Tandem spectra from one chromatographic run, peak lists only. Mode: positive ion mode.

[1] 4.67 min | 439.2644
m/z | 相対強度
183.0880 | 9
221.2184 | 9
267.2130 | 12
279.1791 | 9
307.2087 | 18
309.1712 | 17
341.1749 | 9
351.2746 | 22
361.3412 | 9
363.2991 | 15
365.2473 | 32
379.3535 | 44
381.2265 | 24
393.3204 | 11
395.3224 | 11
421.2371 | 100
422.2885 | 27
431.3886 | 9

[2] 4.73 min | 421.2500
m/z | 相対強度
155.1086 | 6
191.9481 | 6
211.0889 | 8
215.1022 | 9
230.1352 | 6
279.1653 | 8
286.0746 | 7
293.2632 | 7
307.3486 | 6
329.2031 | 7
346.2504 | 6
347.1750 | 19
361.1541 | 13
363.0463 | 14
376.6742 | 17
387.2505 | 9
403.2101 | 100
404.2106 | 20

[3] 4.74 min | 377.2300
m/z | 相対強度
123.0244 | 7
147.0085 | 8
213.2576 | 6
229.2776 | 12
246.9523 | 10
265.0890 | 6
301.3093 | 6
303.1801 | 16
314.3417 | 13
317.0650 | 14
319.2753 | 24
331.2531 | 13
335.2226 | 13
341.2847 | 14
342.2819 | 16
359.1533 | 100
360.1822 | 20
368.3360 | 11

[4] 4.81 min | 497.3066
m/z | 相対強度
157.0482 | 12
209.1536 | 10
239.0302 | 10
289.2035 | 12
307.1521 | 12
349.2278 | 14
353.1671 | 14
365.1938 | 15
409.1793 | 13
421.2681 | 55
423.2979 | 27
437.2995 | 39
439.3438 | 53
451.3809 | 11
464.1660 | 14
479.3237 | 100
480.2659 | 32
488.5133 | 20

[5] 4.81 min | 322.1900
m/z | 相対強度
93.9772 | 48
96.1335 | 52
106.8992 | 52
113.0609 | 88
117.8867 | 56
138.1275 | 78
156.1374 | 100
217.7815 | 54
243.0447 | 49
255.0227 | 53
304.0258 | 93
304.1900 | 100

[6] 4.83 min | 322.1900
m/z | 相対強度
138.1155 | 22
156.1332 | 10
201.1803 | 9
210.9785 | 9
219.9964 | 8
238.2162 | 10
260.1926 | 9
262.2233 | 13
264.2326 | 11
265.2835 | 8
267.1640 | 7
276.2403 | 11
281.1657 | 21
287.1765 | 59
290.1124 | 8
304.1383 | 100
305.1495 | 42
320.6891 | 7

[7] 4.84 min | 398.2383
m/z | 相対強度
207.0393 | 13
209.1775 | 9
255.0916 | 13
265.2119 | 9
267.1197 | 23
295.2294 | 10
300.2533 | 20
310.1424 | 11
323.2829 | 8
329.2195 | 17
338.0517 | 9
339.0078 | 9
354.0221 | 11
362.2510 | 9
363.2343 | 42
380.3044 | 100
381.2618 | 65
390.3624 | 9

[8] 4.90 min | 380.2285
m/z | 相対強度
123.0912 | 13
193.1393 | 9
195.1881 | 7
211.1525 | 7
223.0656 | 8
235.1902 | 7
249.1305 | 14
281.0869 | 7
293.2448 | 23
297.2344 | 7
307.1765 | 16
309.2164 | 9
321.2245 | 30
323.2271 | 15
335.3696 | 12
345.3045 | 19
363.2266 | 100
364.1877 | 11

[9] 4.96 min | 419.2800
m/z | 相対強度
127.1504 | 16
195.2268 | 22
197.2044 | 38
211.1169 | 30
221.1394 | 25
255.1237 | 31
265.2545 | 17
271.1289 | 29
275.1615 | 44
287.1589 | 52
293.2912 | 17
297.3170 | 36
327.3068 | 22
345.1473 | 100
384.3344 | 18
385.3225 | 17
401.2281 | 94
402.2481 | 21

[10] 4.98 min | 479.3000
m/z | 相対強度
271.2161 | 11
277.1086 | 11
291.2288 | 10
349.2132 | 11
359.2241 | 9
379.2452 | 10
385.2135 | 13
391.2852 | 13
403.2333 | 25
405.1690 | 26
419.2020 | 23
421.3085 | 28
435.2879 | 9
443.4379 | 21
444.2410 | 13
461.2621 | 100
462.2253 | 35
470.7858 | 10

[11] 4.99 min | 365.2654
m/z | 相対強度
103.9024 | 28
118.1427 | 26
123.0806 | 51
125.9968 | 32
128.0565 | 27
129.9921 | 28
133.9930 | 29
137.0961 | 46
145.9824 | 28
178.0297 | 30
178.9485 | 29
195.0981 | 28
219.8061 | 29
221.8052 | 27
276.3341 | 29
307.1535 | 100
317.2014 | 29
330.3876 | 25

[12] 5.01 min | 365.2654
m/z | 相対強度
114.9869 | 5
171.1921 | 6
195.0992 | 6
231.1621 | 7
267.1548 | 6
277.1868 | 13
289.2330 | 6
305.2172 | 20
307.2201 | 26
308.1124 | 6
319.1419 | 7
321.1672 | 11
323.3256 | 7
329.2802 | 8
330.2714 | 6
335.3254 | 5
347.2099 | 100
348.1919 | 18

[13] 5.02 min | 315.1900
m/z | 相対強度
117.0696 | 100
171.0594 | 3
183.1678 | 3
185.1997 | 3
193.1453 | 18
195.0423 | 7
197.1162 | 3
219.0773 | 3
223.1600 | 3
227.1312 | 3
257.3248 | 8
259.2255 | 5
269.2540 | 7
271.1737 | 3
283.2207 | 3
287.2549 | 5
297.1522 | 45
298.2169 | 6

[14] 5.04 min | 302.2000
m/z | 相対強度
97.1260 | 9
113.1168 | 4
123.0988 | 4
139.1190 | 5
157.0754 | 8
163.1845 | 3
167.2094 | 11
169.1382 | 3
207.1232 | 4
213.9787 | 6
227.1436 | 12
228.2397 | 3
239.1900 | 21
249.2026 | 4
255.1199 | 3
267.1203 | 28
284.2644 | 17
285.1981 | 100

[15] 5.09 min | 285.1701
m/z | 相対強度
123.0365 | 11
150.1367 | 10
155.0791 | 8
167.0823 | 11
195.1816 | 5
197.1930 | 14
207.2021 | 7
211.1727 | 10
221.1772 | 6
225.1448 | 10
227.2250 | 16
239.1751 | 27
241.1987 | 12
249.1806 | 11
253.1925 | 5
257.2461 | 7
267.1464 | 100
268.1767 | 7

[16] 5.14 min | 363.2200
m/z | 相対強度
149.0784 | 6
163.1062 | 28
247.2308 | 21
265.2805 | 7
267.1986 | 44
279.2619 | 5
281.2319 | 6
285.1968 | 72
286.1152 | 5
291.2405 | 5
297.1674 | 16
305.1936 | 8
309.2436 | 23
315.3121 | 8
327.2177 | 37
334.3650 | 9
345.2449 | 100
346.1735 | 13

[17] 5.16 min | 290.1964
m/z | 相対強度
99.0757 | 3
109.1455 | 2
111.0452 | 1
113.1154 | 3
127.1591 | 3
157.1415 | 1
167.1775 | 1
169.1406 | 7
185.1773 | 7
187.1598 | 1
215.1780 | 2
216.2471 | 5
227.0088 | 19
232.1462 | 1
255.2392 | 8
272.2710 | 16
273.1435 | 100
273.8258 | 3

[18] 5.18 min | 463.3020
m/z | 相対強度
255.2174 | 5
293.1746 | 3
317.0701 | 4
343.2653 | 4
369.2341 | 8
375.3006 | 3
387.2822 | 8
389.2474 | 6
403.0143 | 8
404.3853 | 5
405.3068 | 9
410.2136 | 3
419.2856 | 5
421.1714 | 3
427.3884 | 4
431.4048 | 5
445.2129 | 33
446.2144 | 100

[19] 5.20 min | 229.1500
m/z | 相対強度
70.0686 | 7
96.0998 | 100
102.0778 | 7
111.9167 | 4
123.1330 | 13
140.1230 | 4
141.1004 | 5
151.1681 | 4
155.0619 | 22
156.0944 | 85
169.0888 | 58
170.9853 | 4
183.1089 | 42
184.0824 | 7
193.0789 | 19
201.1863 | 15
211.0674 | 77
212.1145 | 10

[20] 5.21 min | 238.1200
m/z | 相対強度
98.0967 | 18
156.1386 | 100
180.0787 | 31
220.1328 | 1
238.1206 | 98

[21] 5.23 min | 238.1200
m/z | 相対強度
156.1371 | 100
161.0599 | 1
178.0646 | 1
179.1653 | 2
180.0977 | 32
196.1025 | 1
202.2075 | 3
219.2249 | 5
220.1035 | 15
221.0417 | 3

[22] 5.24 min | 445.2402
m/z | 相対強度
122.9777 | 5
137.0186 | 12
181.0824 | 19
195.0626 | 56
197.0315 | 5
237.1807 | 6
239.1229 | 14
253.1192 | 41
255.1280 | 11
297.1886 | 9
311.1466 | 41
313.2332 | 26
341.0331 | 5
371.1948 | 78
385.1964 | 10
427.2523 | 11
428.2360 | 10
429.0993 | 100

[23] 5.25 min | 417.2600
m/z | 相対強度
123.0419 | 71
137.0576 | 29
139.0733 | 12
181.0838 | 46
183.0622 | 19
195.0990 | 53
197.0787 | 57
197.1151 | 19
209.1160 | 13
211.0946 | 45
213.1109 | 12
255.1207 | 68
255.1584 | 13
269.1366 | 33
271.1139 | 21
285.1308 | 12
329.1575 | 100
343.1733 | 15

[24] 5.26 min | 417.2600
m/z | 相対強度
122.9936 | 10
181.0607 | 13
197.0993 | 17
211.0182 | 23
255.1564 | 27
265.1487 | 10
268.9817 | 27
285.2079 | 20
287.0987 | 13
329.2201 | 100
341.1478 | 11
343.2174 | 31
357.1875 | 10
369.2797 | 11
381.1978 | 10
385.1785 | 13
399.3069 | 72
400.2417 | 36

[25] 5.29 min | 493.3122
m/z | 相対強度
123.0870 | 9
195.1423 | 10
271.1573 | 16
285.1795 | 16
287.2068 | 10
343.1834 | 10
365.2732 | 9
393.2878 | 10
401.2295 | 10
405.2191 | 9
417.2920 | 14
419.2188 | 19
433.3125 | 29
435.2418 | 40
447.4640 | 12
449.2012 | 17
475.3127 | 100
476.2253 | 17

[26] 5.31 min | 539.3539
m/z | 相対強度
122.9891 | 11
181.0219 | 17
214.9998 | 45
282.1115 | 5
283.0181 | 6
393.2064 | 5
409.2329 | 8
411.1901 | 9
427.2233 | 11
444.6744 | 6
445.3197 | 46
463.2648 | 57
479.2397 | 5
481.3290 | 20
505.2388 | 5
506.1677 | 26
521.2206 | 31
522.1506 | 100

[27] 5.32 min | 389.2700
m/z | 相対強度
183.2326 | 17
197.1684 | 13
211.2493 | 13
213.1306 | 11
255.2176 | 12
257.1996 | 15
262.1585 | 12
279.2709 | 10
315.3082 | 15
326.2307 | 16
329.2112 | 23
331.2105 | 15
343.3484 | 14
347.1086 | 13
353.2280 | 32
354.2670 | 15
371.2219 | 74
372.2776 | 100

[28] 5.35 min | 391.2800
m/z | 相対強度
90.9205 | 3
126.0353 | 3
147.0337 | 3
149.0234 | 100
156.9793 | 3
167.0340 | 15
179.0314 | 3
190.1583 | 3
286.3507 | 3
292.0858 | 3
303.2799 | 3
309.3287 | 3
310.6757 | 3
353.6959 | 3
364.9423 | 3

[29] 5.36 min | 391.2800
m/z | 相対強度
71.0690 | 12
113.0803 | 32
148.9928 | 88
166.9648 | 16
225.1115 | 4
261.1501 | 21
279.0815 | 100
292.1783 | 7
331.1191 | 10
333.1797 | 6
347.1557 | 5
349.1882 | 4
355.1322 | 4
356.2931 | 6
359.2461 | 4
373.2377 | 41
374.1729 | 18
382.9642 | 4

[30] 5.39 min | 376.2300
m/z | 相対強度
99.1213 | 19
112.9560 | 14
123.0712 | 13
139.0821 | 10
155.0927 | 12
157.0615 | 15
169.1660 | 10
177.1348 | 10
195.1105 | 12
255.1702 | 13
279.1573 | 11
285.1618 | 11
299.2263 | 12
313.0285 | 33
340.3811 | 20
341.2699 | 63
358.2487 | 48
359.1981 | 100

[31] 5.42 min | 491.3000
m/z | 相対強度
253.2404 | 16
269.1876 | 13
271.1498 | 15
295.1893 | 15
329.2686 | 17
343.3434 | 17
373.1421 | 10
385.2790 | 12
403.3015 | 50
417.3365 | 39
431.2517 | 37
433.2650 | 25
447.1455 | 13
455.3412 | 15
456.4225 | 10
473.4508 | 100
474.3973 | 45
482.7831 | 18

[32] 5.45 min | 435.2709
m/z | 相対強度
123.1306 | 8
209.1012 | 8
210.9858 | 8
321.0518 | 19
322.9042 | 47
325.0156 | 14
335.2845 | 8
347.2545 | 8
361.2448 | 13
375.1491 | 15
377.1686 | 14
389.3175 | 8
391.2806 | 9
399.3437 | 12
403.2879 | 8
407.2828 | 7
417.2878 | 100
418.2904 | 22

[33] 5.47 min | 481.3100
m/z | 相対強度
123.0010 | 7
157.1040 | 13
215.0566 | 11
349.2087 | 7
351.1593 | 5
353.3134 | 5
369.1782 | 15
371.2515 | 5
387.2367 | 26
393.2408 | 7
405.2536 | 100
407.2646 | 5
421.1110 | 17
423.2355 | 77
445.2034 | 5
463.1647 | 45
464.2256 | 14
472.5608 | 6

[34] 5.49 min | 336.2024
m/z | 相対強度
97.1028 | 10
99.0930 | 15
101.0738 | 12
109.0950 | 6
113.1502 | 12
115.1144 | 14
123.1562 | 19
125.1596 | 7
131.0888 | 6
262.2334 | 11
273.1666 | 26
278.2397 | 12
285.1729 | 8
290.2679 | 6
300.2368 | 9
301.1428 | 31
318.2066 | 100
319.2025 | 44

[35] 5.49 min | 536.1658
m/z | 相対強度
147.0660 | 2
149.0451 | 46
167.0557 | 17
221.0847 | 10
223.0638 | 10
225.0431 | 4
239.0952 | 7
281.0516 | 49
283.0304 | 1
297.0833 | 1
299.0622 | 100
326.9661 | 3
341.0184 | 7
344.9769 | 20
355.0701 | 2
359.0292 | 15
415.0371 | 44
503.1072 | 3

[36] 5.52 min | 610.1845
m/z | 相対強度
149.0452 | 44
167.0557 | 17
221.0846 | 49
225.0435 | 7
239.0953 | 38
266.9985 | 8
268.9779 | 3
281.0515 | 23
285.0101 | 100
299.0623 | 47
326.9646 | 3
339.0390 | 2
344.9769 | 17
355.0705 | 94
359.0289 | 3
400.9853 | 24
415.0375 | 9
418.9961 | 18

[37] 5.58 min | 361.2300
m/z | 相対強度
163.0834 | 24
197.1285 | 11
225.2265 | 8
265.0823 | 11
267.2910 | 14
283.2722 | 15
285.2271 | 11
295.3205 | 9
297.3537 | 11
301.3049 | 23
303.1874 | 20
307.2313 | 10
313.3399 | 10
317.2031 | 7
325.3301 | 35
326.2530 | 8
343.2576 | 100
344.2375 | 50

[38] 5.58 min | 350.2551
m/z | 相対強度
113.0599 | 7
208.0384 | 5
261.1213 | 6
292.2024 | 100
332.1891 | 17
332.2130 | 15

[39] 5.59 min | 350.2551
m/z | 相対強度
99.1265 | 5
113.1152 | 4
248.2644 | 6
266.2206 | 4
276.2502 | 9
287.1591 | 13
290.1844 | 8
292.2115 | 100
293.1801 | 6
299.2194 | 6
304.2986 | 10
308.2683 | 8
309.2123 | 4
314.3726 | 5
315.2952 | 11
322.3571 | 10
332.2427 | 60
333.2585 | 40

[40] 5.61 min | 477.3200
m/z | 相対強度
211.1082 | 15
213.1731 | 15
253.1270 | 14
255.2390 | 23
269.1688 | 19
271.1230 | 25
311.2833 | 14
329.1861 | 20
349.3083 | 15
367.3460 | 14
383.3468 | 27
401.1920 | 40
403.2626 | 42
417.1139 | 26
419.1296 | 26
450.4462 | 19
459.2464 | 74
460.1955 | 100

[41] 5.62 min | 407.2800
m/z | 相対強度
116.1072 | 13
140.1437 | 5
170.9641 | 3
182.0233 | 4
220.1073 | 15
221.1125 | 11
245.0729 | 28
251.1278 | 3
273.0656 | 5
291.0783 | 36
292.2038 | 4
293.8454 | 4
304.1666 | 27
305.1696 | 100
307.2144 | 15
322.1761 | 27
323.1802 | 77
349.1908 | 4

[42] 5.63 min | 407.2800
m/z | 相対強度
273.0474 | 3
291.2448 | 6
292.2291 | 6
304.1577 | 32
305.1478 | 100
307.2169 | 4
319.1934 | 3
323.2654 | 5
331.0838 | 3
333.2361 | 4
347.1385 | 7
349.2205 | 10
371.2468 | 6
372.1008 | 3
388.3745 | 3
389.2073 | 39
390.2198 | 10
398.6664 | 4

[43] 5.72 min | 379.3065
m/z | 相対強度
91.0544 | 11
208.1643 | 8
251.0851 | 8
267.1931 | 27
291.1563 | 16
292.2026 | 100
295.0863 | 9
295.7071 | 10
334.2117 | 45
353.7112 | 10

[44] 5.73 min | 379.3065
m/z | 相対強度
88.1064 | 100
221.2693 | 1
267.1153 | 2
277.2375 | 1
279.1666 | 1
291.1178 | 3
292.1826 | 33
293.0941 | 1
317.2497 | 1
319.2141 | 8
320.1736 | 2
321.1528 | 4
333.3145 | 1
334.2302 | 9
335.2304 | 1
343.2839 | 4
361.1985 | 18
362.1528 | 7

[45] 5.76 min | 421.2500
m/z | 相対強度
130.1462 | 10
154.9779 | 8
291.0833 | 8
292.2220 | 19
320.2523 | 7
334.2195 | 6
345.2060 | 6
347.2136 | 6
358.2630 | 8
361.2608 | 19
363.1733 | 22
375.2786 | 6
376.2430 | 8
385.2122 | 12
403.1972 | 100
404.2019 | 22
412.7248 | 25
421.2534 | 34

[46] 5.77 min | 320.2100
m/z | 相対強度
97.0335 | 5
99.1183 | 11
115.1042 | 7
124.9819 | 8
157.1646 | 5
195.1862 | 6
219.2036 | 6
227.1197 | 13
236.0461 | 4
237.1065 | 20
245.2489 | 7
246.1261 | 15
260.0605 | 6
262.1802 | 7
273.2298 | 5
285.2347 | 13
302.1976 | 100
303.1321 | 86

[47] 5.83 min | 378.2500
m/z | 相対強度
97.0512 | 3
99.0301 | 7
111.1256 | 7
113.0824 | 5
115.1013 | 5
123.0650 | 4
157.1844 | 8
223.1258 | 3
301.1235 | 4
315.2786 | 6
320.2195 | 5
327.3103 | 4
334.0804 | 4
342.0143 | 4
343.2860 | 11
360.2508 | 38
361.1533 | 100
361.8323 | 5

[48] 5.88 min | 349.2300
m/z | 相対強度
149.0683 | 5
179.1174 | 8
205.1352 | 5
233.1345 | 10
235.1281 | 5
247.1133 | 11
261.0787 | 6
287.3005 | 5
289.1917 | 18
291.1908 | 30
292.2532 | 9
303.2054 | 16
307.2908 | 6
308.0540 | 7
313.2028 | 9
318.1277 | 9
331.1952 | 100
332.2888 | 16

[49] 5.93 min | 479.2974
m/z | 相対強度
155.1448 | 7
160.1759 | 9
235.1477 | 7
307.3766 | 7
349.3661 | 7
385.3266 | 14
387.1147 | 7
403.3233 | 29
417.2300 | 7
419.3585 | 17
420.5087 | 9
421.2922 | 56
433.1426 | 10
435.3304 | 7
443.3127 | 8
460.3040 | 11
461.3189 | 100
462.2970 | 37

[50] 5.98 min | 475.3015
m/z | 相対強度
181.0191 | 12
239.1599 | 12
255.1520 | 17
269.2040 | 24
285.1514 | 18
313.2340 | 15
327.1621 | 12
345.2587 | 14
387.3416 | 41
399.3529 | 19
401.2970 | 28
415.1097 | 71
416.0443 | 20
417.2240 | 35
439.4717 | 22
440.3160 | 13
457.2434 | 100
458.1975 | 82

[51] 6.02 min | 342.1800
m/z | 相対強度
91.0841 | 43
92.0292 | 28
219.1307 | 19
220.1296 | 17
222.0958 | 15
225.1195 | 12
235.2365 | 17
236.1436 | 22
250.1555 | 26
265.1375 | 12
279.1018 | 33
282.2000 | 20
296.2386 | 13
297.2204 | 31
306.2260 | 21
307.1902 | 36
324.2099 | 100
325.1703 | 99

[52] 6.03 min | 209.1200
m/z | 相対強度
95.0493 | 4
113.0598 | 6
121.0284 | 4
121.1014 | 4
123.0806 | 20
131.0494 | 5
135.0808 | 4
135.1168 | 8
149.0598 | 100
149.0968 | 4
149.1328 | 5
151.0757 | 5
151.1116 | 5
163.1121 | 11
167.1065 | 4
191.1070 | 27
191.1435 | 14
209.1170 | 71

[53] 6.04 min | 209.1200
m/z | 相対強度
109.1112 | 4
113.1183 | 3
121.0286 | 3
123.0362 | 49
133.0321 | 2
135.0382 | 6
139.1860 | 3
149.0244 | 57
151.0931 | 9
153.0848 | 10
163.1289 | 8
165.1156 | 5
167.0679 | 5
173.1480 | 5
180.1882 | 4
181.0819 | 24
190.1796 | 3
191.0783 | 100

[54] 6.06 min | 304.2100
m/z | 相対強度
151.1402 | 9
169.0994 | 7
175.9651 | 15
211.0743 | 15
213.1952 | 8
230.2305 | 7
244.1063 | 7
246.2466 | 12
248.1036 | 13
251.2210 | 9
258.2587 | 8
260.1955 | 14
262.2791 | 9
268.2629 | 11
269.2483 | 30
276.2538 | 13
286.1667 | 100
287.1800 | 83

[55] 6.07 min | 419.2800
m/z | 相対強度
127.1206 | 19
219.0816 | 11
221.1880 | 23
271.0953 | 9
275.0736 | 36
292.2064 | 20
297.2112 | 25
303.0821 | 12
320.2191 | 31
359.2594 | 15
361.2297 | 23
374.2385 | 12
375.0637 | 10
383.2966 | 10
384.1803 | 12
387.2186 | 10
401.2981 | 100
402.2673 | 33

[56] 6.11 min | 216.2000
m/z | 相対強度
163.0182 | 7
170.1369 | 2
181.1329 | 36
188.2098 | 4
189.0187 | 6
198.1561 | 100
199.0816 | 71

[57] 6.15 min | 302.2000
m/z | 相対強度
90.8665 | 2
97.0650 | 14
99.0442 | 26
101.0602 | 2
107.0850 | 2
109.0634 | 3
113.0599 | 8
115.0757 | 3
123.1175 | 3
137.0972 | 2
140.1068 | 4
157.0868 | 4
193.0894 | 2
199.1515 | 3
239.1697 | 2
246.1242 | 19
275.1757 | 100
287.1609 | 2

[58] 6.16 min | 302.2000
m/z | 相対強度
140.0888 | 4
141.1016 | 4
153.1665 | 4
154.1496 | 4
155.1807 | 4
157.1265 | 10
167.1714 | 4
179.1331 | 5
227.2197 | 9
243.2137 | 4
246.2626 | 16
255.2731 | 6
257.1417 | 5
267.1848 | 9
270.1518 | 6
275.1697 | 14
284.2426 | 34
285.2432 | 100

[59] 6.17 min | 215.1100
m/z | 相対強度
95.0492 | 1
105.0337 | 6
109.0650 | 1
121.0650 | 1
123.1171 | 1
131.0857 | 1
137.0599 | 3
141.0702 | 1
144.0570 | 1
145.0652 | 1
159.0807 | 11
169.1012 | 1
173.0965 | 2
173.1324 | 1
187.0756 | 14
187.1120 | 25
197.0964 | 3
215.1068 | 100

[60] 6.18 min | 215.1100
m/z | 相対強度
99.1307 | 3
105.0938 | 13
121.1461 | 5
129.1288 | 4
133.1098 | 3
141.1511 | 5
155.0740 | 31
156.1663 | 4
157.1923 | 6
159.1239 | 10
161.1364 | 3
169.1764 | 12
173.1949 | 14
179.1402 | 23
180.1686 | 12
187.0991 | 100
197.1197 | 100
198.2116 | 34

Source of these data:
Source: Homo sapiens
Instrument: LTQ Orbitrap Velos
Extract: MPLEx chloroform/methanol, lipid phase
Material: primary human airway epithelial cells
Treatment: mock infection
Method: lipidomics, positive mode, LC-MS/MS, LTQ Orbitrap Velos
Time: 0 h
Data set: Primary human airway epithelial cells lipidome response to an icMERS coronavirus
Keywords: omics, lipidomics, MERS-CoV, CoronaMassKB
